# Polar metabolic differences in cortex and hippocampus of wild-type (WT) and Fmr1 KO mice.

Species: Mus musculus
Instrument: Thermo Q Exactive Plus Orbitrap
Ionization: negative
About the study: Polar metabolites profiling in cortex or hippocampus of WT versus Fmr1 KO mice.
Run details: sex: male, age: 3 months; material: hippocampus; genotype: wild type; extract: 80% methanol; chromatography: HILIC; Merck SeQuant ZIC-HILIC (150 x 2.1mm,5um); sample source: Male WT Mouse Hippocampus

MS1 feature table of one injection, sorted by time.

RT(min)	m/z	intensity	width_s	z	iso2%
10.98	191.010	1.8e5	10	-	-
10.98	561.978	7.7e4	15	1	-
11.01	464.000	1.5e5	17	-	-
11.01	463.986	1.4e5	17	1	-
11.01	74.992	7.9e4	55	-	-
11.01	191.005	6.6e4	32	-	-
11.01	356.990	5.4e4	12	-	-
11.01	198.953	4.0e4	15	-	-
11.01	482.961	2.3e5	17	1	4
11.03	87.007	4.2e5	6	-	-
11.03	180.521	1.2e5	19	-	-
11.03	174.936	8.4e4	30	-	-
11.03	885.043	7.6e4	13	-	-
11.03	398.955	7.3e4	25	1	-
11.03	282.953	7.0e4	12	-	-
11.03	519.994	6.5e4	17	1	-
11.03	194.936	5.8e4	29	-	-
11.04	336.016	6.8e4	17	1	-
11.06	85.028	4.6e5	6	-	-
11.06	107.035	4.3e5	7	-	-
11.06	109.039	3.8e5	9	-	-
11.06	83.024	2.6e5	6	-	-
11.06	132.056	2.5e5	7	-	-
11.06	148.051	1.6e5	7	-	-
11.06	122.035	1.6e5	7	-	-
11.06	163.062	1.5e5	6	-	-
11.06	91.029	1.4e5	7	-	-
11.06	136.050	1.4e5	6	-	-
11.06	92.024	1.2e5	9	-	-
11.06	150.066	1.1e5	7	-	-
11.06	121.051	1.0e5	7	-	-
11.06	118.040	1.0e5	9	-	-
11.06	134.035	1.0e5	7	-	-
11.06	372.985	9.5e4	10	-	-
11.06	293.997	9.3e4	28	-	-
11.06	108.019	8.7e4	9	-	-
11.06	107.024	8.6e4	4	-	-
11.06	81.044	8.2e4	9	-	-
11.06	133.051	8.2e4	7	-	-
11.06	162.066	7.5e4	7	-	-
11.06	189.077	6.9e4	7	-	-
11.06	124.050	6.6e4	6	-	-
11.06	202.072	6.2e4	10	-	-
11.06	95.024	6.1e4	13	-	-
11.06	147.066	5.9e4	7	-	-
11.06	149.046	5.6e4	7	-	-
11.06	172.062	5.6e4	7	-	-
11.06	82.040	5.4e4	15	-	-
11.06	146.071	5.3e4	6	-	-
11.06	144.056	5.3e4	7	-	-
11.06	201.113	5.1e4	51	-	-
11.06	93.008	4.8e4	10	-	-
11.06	164.046	4.8e4	6	-	-
11.06	160.051	4.5e4	7	-	-
11.06	220.504	4.4e4	13	-	-
11.06	190.999	4.1e4	12	-	-
11.06	201.077	4.0e4	9	-	-
11.06	404.044	6.3e4	28	1	9
11.08	112.011	3.0e5	12	-	-
11.08	340.993	1.5e5	22	1	-
11.08	782.014	8.7e4	16	-	-
11.08	113.060	4.9e4	78	-	-
11.08	138.019	4.8e4	41	-	-
11.08	173.117	4.7e4	78	-	-
11.09	441.992	5.3e4	19	-	-
11.09	357.062	4.3e4	4	-	-
11.11	143.107	3.2e5	7	-	-
11.11	154.998	7.4e4	23	-	-
11.11	113.012	5.0e4	25	-	-
11.11	282.084	4.8e4	16	-	-
11.11	155.107	4.7e4	51	-	-
11.11	220.178	4.6e4	4	-	-
11.11	294.993	3.3e5	28	-	-
11.13	191.028	3.5e5	25	-	-
11.13	194.927	2.5e5	13	-	-
11.13	621.038	8.1e4	20	-	-
11.13	436.956	8.2e4	16	1	-
11.15	98.955	1.4e5	22	-	-
11.15	126.988	7.5e4	17	-	-
11.15	626.190	5.4e4	20	1	-
11.15	125.096	4.1e4	55	-	-
11.18	90.970	2.4e5	13	-	-
11.18	147.029	2.4e5	30	-	-
11.18	217.016	7.1e4	22	-	-
11.18	986.460	6.7e4	10	-	-
11.18	130.997	5.6e4	29	-	-
11.18	230.999	5.3e4	10	-	-
11.18	153.091	5.2e4	35	-	-
11.18	189.131	4.0e4	38	-	-
11.18	625.187	2.4e5	19	-	-
11.20	121.028	3.0e5	73	-	-
11.20	212.988	1.7e5	17	-	-
11.20	130.021	6.8e4	23	-	-
11.20	539.984	6.2e4	13	-	-
11.20	215.128	4.6e4	10	-	-
11.20	458.937	4.3e4	15	-	-
11.20	103.058	4.3e4	54	-	-
11.23	117.018	3.2e5	78	-	-
11.23	134.046	2.5e5	90	-	-
11.23	176.935	4.6e4	6	-	-
